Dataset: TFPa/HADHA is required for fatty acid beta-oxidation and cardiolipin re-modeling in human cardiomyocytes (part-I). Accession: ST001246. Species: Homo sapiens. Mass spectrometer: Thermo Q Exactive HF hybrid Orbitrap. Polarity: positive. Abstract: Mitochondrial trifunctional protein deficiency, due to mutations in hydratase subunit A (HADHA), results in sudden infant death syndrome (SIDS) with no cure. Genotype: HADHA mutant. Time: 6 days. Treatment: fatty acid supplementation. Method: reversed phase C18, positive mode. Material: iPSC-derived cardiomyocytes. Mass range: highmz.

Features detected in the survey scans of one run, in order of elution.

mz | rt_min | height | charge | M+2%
1926.8983 | 6.10 | 1.4e5 | 1 | 87
1990.4040 | 6.10 | 1.2e5 | - | -
1926.3982 | 6.10 | 1.2e5 | 1 | 74
1992.9001 | 6.10 | 1.2e5 | 1 | -
1987.4108 | 6.10 | 1.2e5 | - | -
1598.0990 | 6.10 | 1.1e5 | - | -
1554.6185 | 6.10 | 9.7e4 | 2 | -
1610.6234 | 6.10 | 8.1e4 | 1 | -
1995.9030 | 6.10 | 7.8e4 | - | -
1552.6223 | 6.10 | 7.6e4 | 2 | -
1395.8696 | 6.10 | 7.6e4 | 1 | -
1565.6146 | 6.10 | 6.9e4 | 1 | 107
1580.6374 | 6.10 | 6.8e4 | - | -
1495.0846 | 6.10 | 6.6e4 | - | -
1622.5943 | 6.10 | 5.8e4 | - | -
1210.8045 | 6.10 | 3.7e4 | - | -
1606.0743 | 6.11 | 3.1e5 | 1 | 47
1546.1154 | 6.11 | 3.0e5 | 1 | 71
1537.6082 | 6.11 | 1.3e5 | 1 | 36
1510.1636 | 6.11 | 1.3e5 | - | -
1911.3913 | 6.11 | 1.2e5 | 1 | 56
1548.5986 | 6.11 | 1.2e5 | 1 | -
1942.8984 | 6.11 | 1.1e5 | 1 | -
1632.0905 | 6.11 | 1.0e5 | 1 | 84
1931.8879 | 6.11 | 9.4e4 | 1 | -
1427.1030 | 6.11 | 8.8e4 | 1 | -
1557.6249 | 6.11 | 8.8e4 | 1 | 101
1637.1472 | 6.11 | 8.6e4 | - | -
1209.7310 | 6.11 | 8.3e4 | - | -
1546.6240 | 6.11 | 7.4e4 | 1 | -
1919.3875 | 6.11 | 6.8e4 | 2 | -
1529.6084 | 6.11 | 5.0e4 | 1 | -
1471.0862 | 6.11 | 4.7e4 | - | -
1526.6102 | 6.11 | 4.4e4 | - | -
1204.7788 | 6.11 | 4.0e4 | - | -
1483.1393 | 6.11 | 3.9e4 | - | -
1578.5959 | 6.11 | 3.9e4 | - | -
1445.0592 | 6.11 | 3.4e4 | 1 | -
1561.0994 | 6.11 | 1.9e5 | - | -
1570.1003 | 6.11 | 1.0e5 | - | -
1448.1047 | 6.11 | 9.7e4 | 1 | -
1918.8799 | 6.11 | 8.4e4 | 1 | 101
1909.3908 | 6.11 | 8.3e4 | 1 | -
1600.0537 | 6.11 | 7.3e4 | 1 | -
1528.0555 | 6.11 | 7.0e4 | - | -
1907.8883 | 6.11 | 6.2e4 | 1 | 108
1534.5835 | 6.11 | 6.0e4 | - | -
1986.3848 | 6.11 | 5.8e4 | - | -
1896.8808 | 6.11 | 5.8e4 | 2 | -
1545.5903 | 6.11 | 5.5e4 | - | -
1543.6124 | 6.11 | 5.0e4 | - | -
1885.8764 | 6.11 | 4.7e4 | - | -
1437.1125 | 6.11 | 4.5e4 | - | -
1603.5893 | 6.11 | 3.7e4 | - | -
1512.5964 | 6.12 | 6.0e4 | 1 | -
1906.3921 | 6.12 | 4.5e4 | 1 | -
1658.1174 | 6.12 | 3.6e4 | - | -
1519.1900 | 6.13 | 9.3e4 | 1 | -
1573.1329 | 6.13 | 6.7e4 | - | -
1523.5916 | 6.13 | 6.0e4 | - | -
1912.8663 | 6.13 | 5.8e4 | - | -
1987.8871 | 6.13 | 5.2e4 | - | -
1903.8872 | 6.13 | 4.9e4 | 1 | 87
1872.8693 | 6.13 | 3.9e4 | - | -
1894.3684 | 6.13 | 3.7e4 | 1 | -
1887.3746 | 6.13 | 3.7e4 | - | -
1894.8686 | 6.13 | 3.6e4 | 2 | -
1556.6105 | 6.13 | 3.5e4 | - | -
1550.0417 | 6.13 | 3.5e4 | 1 | -
1540.5983 | 6.13 | 3.4e4 | - | -
1556.0608 | 6.13 | 2.7e5 | 1 | -
1210.7334 | 6.13 | 6.7e4 | 1 | -
1453.1204 | 6.13 | 6.4e4 | 1 | 43
1470.0893 | 6.13 | 6.0e4 | - | -
1450.1128 | 6.13 | 4.6e4 | - | -
1626.0701 | 6.13 | 3.4e4 | 1 | -
1532.6112 | 6.13 | 3.4e4 | - | -
1504.5969 | 6.13 | 3.4e4 | - | -
1507.0477 | 6.13 | 1.6e5 | 1 | 29
1578.1421 | 6.13 | 1.1e5 | - | -
1504.1228 | 6.13 | 3.4e4 | - | -
1494.1019 | 6.13 | 3.2e4 | - | -
1884.3747 | 6.13 | 3.1e4 | - | -
1484.0636 | 6.14 | 2.3e5 | 1 | 39
1582.0659 | 6.14 | 8.3e4 | 1 | -
1361.0029 | 6.14 | 6.4e4 | - | -
1543.0758 | 6.14 | 4.5e4 | - | -
1506.0434 | 6.15 | 1.8e5 | - | -
1205.0395 | 6.15 | 2.0e5 | 1 | 43
1579.1457 | 6.15 | 1.0e5 | - | -
1308.0807 | 6.15 | 8.7e4 | 1 | 32
1287.1005 | 6.15 | 4.1e4 | - | -
1348.1106 | 6.15 | 3.2e4 | - | -
1532.0551 | 6.16 | 1.1e5 | 1 | -
1540.0660 | 6.16 | 5.7e4 | - | -
1381.8306 | 6.16 | 3.8e4 | 1 | -
1971.3823 | 6.16 | 3.1e4 | - | -
1376.1412 | 6.16 | 2.2e5 | 1 | 43
1496.1028 | 6.16 | 2.1e5 | 1 | -
1402.1578 | 6.16 | 2.0e5 | 1 | 41
